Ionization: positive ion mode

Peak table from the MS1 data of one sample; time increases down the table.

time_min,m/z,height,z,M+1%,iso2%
14.22,841.544,6.8e1,-,-,-
14.22,807.954,6.0e1,-,-,-
14.22,787.501,5.6e1,-,-,-
14.22,897.413,4.8e1,-,-,-
14.22,662.420,4.8e1,-,-,-
14.22,347.231,4.6e1,-,-,-
14.22,139.988,4.5e1,-,-,-
14.22,847.482,4.3e1,-,-,-
14.22,101.009,4.0e1,-,-,-
14.22,788.483,3.5e1,-,-,-
14.23,834.440,1.2e2,-,-,-
14.23,777.484,1.1e2,-,-,-
14.23,827.538,9.0e1,-,-,-
14.23,650.416,8.0e1,-,-,-
14.23,760.477,7.6e1,-,-,-
14.23,640.281,7.1e1,-,-,-
14.23,625.436,6.7e1,1,46,-
14.23,299.198,6.2e1,-,-,-
14.23,530.392,5.4e1,-,-,-
14.23,621.271,5.4e1,-,-,-
14.23,804.487,5.4e1,-,-,-
14.23,636.421,4.9e1,-,-,-
14.23,935.346,4.6e1,-,-,-
14.23,512.246,4.3e1,2,50,-
14.23,579.394,4.2e1,-,-,-
14.23,808.947,3.9e1,-,-,-
14.23,417.268,3.8e1,-,-,-
14.23,671.291,3.8e1,-,-,-
14.23,673.294,3.8e1,-,-,-
14.24,619.419,1.0e2,-,-,-
14.24,851.419,8.4e1,-,-,-
14.24,910.993,7.3e1,-,-,-
14.24,399.250,6.6e1,-,-,-
14.24,883.431,5.6e1,-,-,-
14.24,951.569,5.5e1,-,-,-
14.24,409.268,5.2e1,-,-,-
14.24,531.372,4.9e1,-,-,-
14.24,666.411,4.2e1,-,-,-
14.24,831.467,4.2e1,-,-,-
14.25,503.356,9.4e1,-,-,-
14.25,519.366,6.8e1,-,-,-
14.25,707.447,5.4e1,-,-,-
14.25,856.522,5.1e1,-,-,-
14.25,505.354,4.9e1,-,-,-
14.25,725.453,4.4e1,-,-,-
14.26,517.354,1.0e2,-,-,-
14.26,435.288,5.2e1,-,-,-
14.26,391.273,4.7e1,-,-,-
14.26,806.489,4.3e1,-,-,-
14.26,828.538,4.0e1,-,-,-
14.26,981.354,3.4e1,-,-,-
14.27,649.409,1.4e2,-,-,-
14.27,475.337,8.7e1,1,34,-
14.27,643.448,8.1e1,1,51,-
14.27,661.407,7.1e1,-,-,-
14.27,857.508,6.2e1,-,-,-
14.27,787.486,4.9e1,-,-,-
14.27,859.496,4.9e1,1,60,-
14.27,641.439,7.7e1,-,-,-
14.27,798.511,6.5e1,-,-,-
14.27,648.403,4.7e1,-,-,-
14.27,382.250,4.0e1,-,-,-
14.27,518.349,3.8e1,-,-,-
14.27,186.984,3.5e1,-,-,-
14.28,836.438,8.0e1,-,-,-
14.28,233.152,5.0e1,-,-,-
14.28,895.553,4.5e1,-,-,-
14.28,545.378,3.9e1,-,-,-
14.29,381.245,7.7e1,-,-,-
14.29,674.446,7.4e1,-,-,-
14.29,646.404,7.2e1,-,-,-
14.29,905.503,6.5e1,-,-,-
14.29,624.432,4.1e1,-,-,-
14.29,514.741,4.1e1,-,-,-
14.29,167.105,3.7e1,-,-,-
14.29,899.575,3.4e1,-,-,-
14.30,672.424,1.2e2,-,-,-
14.30,650.423,8.1e1,-,-,-
14.30,687.481,5.3e1,-,-,-
14.30,741.466,4.3e1,-,-,-
14.30,828.516,4.1e1,-,-,-
14.30,521.246,4.0e1,2,54,-
14.30,462.724,3.7e1,-,-,-
14.31,598.411,1.5e2,-,-,-
14.31,851.431,7.5e1,-,-,-
14.31,140.995,5.1e1,-,-,-
14.31,688.454,4.5e1,-,-,-
14.31,462.730,3.9e1,-,-,-
14.32,315.192,4.8e1,-,-,-
14.32,337.273,4.5e1,-,-,-
14.32,660.420,4.1e1,-,-,-
14.32,689.418,4.9e1,-,-,-
14.32,727.468,4.6e1,-,-,-
14.32,102.128,3.6e1,-,-,-
14.33,673.447,1.4e2,-,-,-
14.33,462.230,8.7e1,-,-,-
14.33,647.422,5.9e1,-,-,-
14.33,923.487,4.9e1,-,-,-
14.33,968.609,4.1e1,-,-,-
14.33,879.412,3.5e1,-,-,-
14.34,627.449,1.2e2,-,-,-
14.34,689.287,3.9e1,-,-,-
14.34,518.358,3.6e1,-,-,-
14.34,691.439,3.6e1,-,-,-
14.35,830.476,6.2e1,1,59,-
14.36,834.444,9.2e1,-,-,-
14.36,913.609,4.9e1,-,-,-
14.36,887.401,3.6e1,-,-,-
14.37,687.285,6.7e1,-,-,-
14.37,967.605,5.9e1,-,-,-
14.37,898.591,5.2e1,-,-,-
14.37,516.369,4.9e1,-,-,-
14.37,642.449,4.1e1,-,-,-
14.37,637.264,3.8e1,-,-,-
14.38,726.471,1.1e2,-,-,-
14.38,752.490,1.0e2,-,-,-
14.38,791.422,6.6e1,-,-,-
14.38,736.480,6.3e1,-,-,-
14.38,535.390,4.8e1,-,-,-
14.38,741.468,4.3e1,-,-,-
14.38,671.300,8.5e1,-,-,-
14.38,623.424,7.4e1,-,-,-
14.38,687.481,4.7e1,-,-,-
14.38,399.307,3.8e1,-,-,-
14.39,515.369,1.1e2,-,-,-
14.39,712.456,8.2e1,-,-,-
14.39,771.485,4.7e1,-,-,-
14.39,877.502,3.9e1,-,-,-
14.39,907.513,3.5e1,-,-,-
14.40,469.274,1.2e2,-,-,-
14.40,718.453,1.1e2,1,62,-
14.40,805.489,4.1e1,-,-,-
14.40,328.265,3.7e1,-,-,-
14.41,829.478,9.3e1,-,-,-
14.41,618.428,6.6e1,-,-,-
14.41,707.457,4.4e1,-,-,-
14.42,803.480,1.2e2,-,-,-
14.42,727.475,5.9e1,1,46,-
14.42,138.978,5.6e1,-,-,-
14.42,735.406,5.3e1,-,-,-
14.42,845.463,4.8e1,-,-,-
14.43,775.431,6.5e1,-,-,-
14.43,533.375,6.3e1,-,-,-
14.43,798.508,6.1e1,-,-,-
14.43,770.466,4.8e1,-,-,-
14.43,822.516,4.1e1,-,-,-
14.43,745.477,4.1e1,-,-,-
14.43,638.439,7.8e1,-,-,-
14.43,613.426,6.0e1,-,-,-
14.43,825.535,5.7e1,-,-,-
14.43,672.289,3.9e1,-,-,-
14.45,243.886,7.2e1,-,-,-
14.46,752.495,9.9e1,1,53,-
14.46,713.464,4.9e1,-,-,-
14.46,307.226,3.9e1,-,-,-
14.47,671.290,7.2e1,-,-,-
14.47,140.990,4.7e1,-,-,-
14.47,628.454,4.2e1,-,-,-
14.47,776.417,4.1e1,-,-,-
14.47,512.740,3.7e1,-,-,-
14.48,825.554,6.1e1,-,-,-
14.48,990.559,4.9e1,-,-,-
14.48,639.440,4.6e1,-,-,-
14.49,879.558,4.4e1,-,-,-
14.49,755.442,3.8e1,-,-,-
14.49,717.419,8.0e1,-,-,-
14.49,811.526,5.9e1,-,-,-
14.49,834.456,5.4e1,-,-,-
14.50,671.299,7.3e1,-,-,-
14.50,877.533,6.2e1,-,-,-
14.50,643.446,5.9e1,-,-,-
14.50,809.506,5.4e1,-,-,-
14.50,419.702,4.3e1,-,-,-
14.50,391.289,3.9e1,-,-,-
14.51,582.422,1.0e2,-,-,-
14.51,638.434,9.2e1,-,-,-
14.51,726.466,8.9e1,-,-,-
14.51,367.136,5.6e1,-,-,-
14.51,773.410,5.3e1,-,-,-
14.51,783.490,4.2e1,-,-,-
14.51,257.266,3.9e1,-,-,-
14.52,637.270,1.4e2,-,-,-
14.52,621.272,1.0e2,-,-,-
14.52,712.460,6.5e1,-,-,-
14.52,517.360,6.3e1,-,-,-
14.52,679.410,5.1e1,-,-,-
14.52,140.996,3.8e1,-,-,-
14.53,637.265,1.3e2,-,-,-
14.53,835.432,8.9e1,-,-,-
14.53,773.415,6.4e1,-,-,-
14.53,762.477,4.9e1,-,-,-
14.53,636.261,4.3e1,-,-,-
14.53,745.480,3.4e1,-,-,-
14.54,824.549,1.1e2,-,-,-
14.54,822.531,9.4e1,-,-,-
14.54,808.515,9.0e1,-,-,-
14.54,786.479,5.3e1,-,-,-
14.54,759.466,1.4e2,-,-,-
14.54,417.195,1.1e2,2,50,-
14.54,807.438,7.4e1,-,-,-
